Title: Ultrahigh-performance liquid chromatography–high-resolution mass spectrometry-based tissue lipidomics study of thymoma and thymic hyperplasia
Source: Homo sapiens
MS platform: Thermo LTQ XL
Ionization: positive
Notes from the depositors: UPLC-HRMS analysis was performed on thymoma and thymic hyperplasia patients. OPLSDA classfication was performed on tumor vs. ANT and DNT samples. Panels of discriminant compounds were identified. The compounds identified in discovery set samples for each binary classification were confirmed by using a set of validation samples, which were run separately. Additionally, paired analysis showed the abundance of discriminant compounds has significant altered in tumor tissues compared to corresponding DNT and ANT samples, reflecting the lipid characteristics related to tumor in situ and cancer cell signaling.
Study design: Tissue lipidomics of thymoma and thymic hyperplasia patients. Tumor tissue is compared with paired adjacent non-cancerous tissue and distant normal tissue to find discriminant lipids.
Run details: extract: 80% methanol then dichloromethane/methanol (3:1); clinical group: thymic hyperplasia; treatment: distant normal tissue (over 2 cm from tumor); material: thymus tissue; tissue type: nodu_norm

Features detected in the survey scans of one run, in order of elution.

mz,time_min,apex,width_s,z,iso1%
907.714,16.64,6.3e3,6,-,-
458.439,16.64,6.2e3,10,-,-
267.983,16.64,5.4e3,10,-,-
307.055,16.64,4.1e3,7,-,-
855.687,16.64,3.0e3,6,-,-
102.757,16.65,3.4e4,11,-,-
102.869,16.65,1.5e4,7,-,-
200.165,16.65,1.3e4,12,-,-
941.832,16.65,8.5e3,16,-,-
784.729,16.65,7.3e3,14,-,-
360.362,16.65,7.1e3,4,-,-
899.715,16.65,5.7e3,6,-,-
134.987,16.65,4.6e3,9,-,-
387.357,16.65,4.0e3,6,-,-
318.943,16.65,4.0e3,6,-,-
488.393,16.65,3.1e3,6,-,-
436.341,16.67,1.8e4,12,1,27
929.755,16.67,1.2e4,8,1,53
384.323,16.67,9.0e3,6,-,-
945.729,16.67,8.4e3,9,1,80
769.715,16.67,5.9e3,13,-,-
471.415,16.67,5.0e3,5,-,-
839.710,16.67,4.9e3,7,-,-
237.113,16.67,4.8e3,7,-,-
764.574,16.67,4.0e3,6,-,-
1046.791,16.67,3.4e3,6,-,-
486.470,16.68,7.5e3,12,-,-
195.123,16.68,4.8e3,13,-,-
891.740,16.68,4.8e3,6,-,-
152.071,16.68,3.9e3,7,-,-
385.361,16.68,3.6e3,8,-,-
423.306,16.71,4.3e3,10,-,-
380.316,16.73,8.0e3,20,-,-
848.729,16.74,2.4e4,5,-,-
875.928,16.74,1.9e4,9,-,-
875.001,16.74,1.2e4,13,-,-
944.830,16.74,1.1e4,8,-,-
338.334,16.76,2.2e4,8,1,28
876.763,16.76,2.1e4,4,-,-
200.160,16.76,2.0e4,5,-,-
273.494,16.76,1.3e4,16,-,-
875.023,16.76,1.0e4,12,-,-
943.848,16.76,9.2e3,18,-,-
218.700,16.77,3.6e4,8,2,22
905.825,16.77,3.3e4,14,1,24
429.436,16.77,2.2e4,8,-,-
218.950,16.77,2.0e4,8,-,-
225.203,16.77,1.9e4,10,2,36
338.327,16.77,1.7e4,8,-,-
875.048,16.77,1.7e4,4,-,-
875.676,16.77,1.6e4,9,-,-
966.228,16.77,1.6e4,15,-,-
618.388,16.77,1.2e4,10,-,-
212.196,16.77,1.1e4,7,-,-
241.560,16.77,1.1e4,6,-,-
218.825,16.77,9.8e3,7,-,-
356.352,16.77,9.7e3,15,-,-
315.506,16.77,9.6e3,13,-,-
198.210,16.77,8.5e3,9,-,-
225.149,16.77,7.7e3,19,-,-
843.683,16.77,6.5e3,15,-,-
601.490,16.77,6.3e3,6,-,-
601.445,16.77,6.2e3,9,-,-
242.175,16.77,6.0e3,8,-,-
200.162,16.79,3.3e4,6,-,-
931.840,16.79,2.2e4,13,-,-
338.331,16.79,1.9e4,9,1,32
800.637,16.79,1.6e4,11,-,-
944.825,16.79,1.2e4,17,1,94
429.368,16.79,1.1e4,21,-,-
225.454,16.79,1.1e4,9,-,-
383.335,16.79,1.0e4,10,-,-
198.372,16.79,9.5e3,9,-,-
857.760,16.79,9.2e3,6,1,62
792.706,16.79,8.9e3,4,-,-
601.474,16.79,8.6e3,9,-,-
793.152,16.79,7.5e3,6,-,-
174.128,16.79,7.5e3,9,-,-
1142.285,16.79,7.3e3,4,-,-
275.278,16.79,6.2e3,51,-,-
330.264,16.79,4.8e3,23,-,-
384.336,16.80,3.0e4,15,-,-
875.734,16.80,2.8e4,9,-,-
869.701,16.80,2.5e4,12,1,74
900.742,16.80,2.2e4,6,-,-
874.639,16.80,2.1e4,5,3,88
900.726,16.80,1.5e4,11,1,85
958.879,16.80,1.3e4,15,1,74
384.330,16.80,1.2e4,11,-,-
872.798,16.80,1.0e4,11,-,-
900.976,16.80,8.8e3,7,-,-
601.485,16.80,7.6e3,16,-,-
924.739,16.80,4.5e3,11,-,-
103.205,16.82,3.6e4,14,-,-
848.735,16.82,2.8e4,7,1,63
901.859,16.82,1.9e4,14,-,-
875.717,16.82,1.9e4,8,-,-
900.922,16.82,1.4e4,9,-,-
827.710,16.82,1.2e4,18,1,62
874.541,16.82,1.2e4,12,1,79
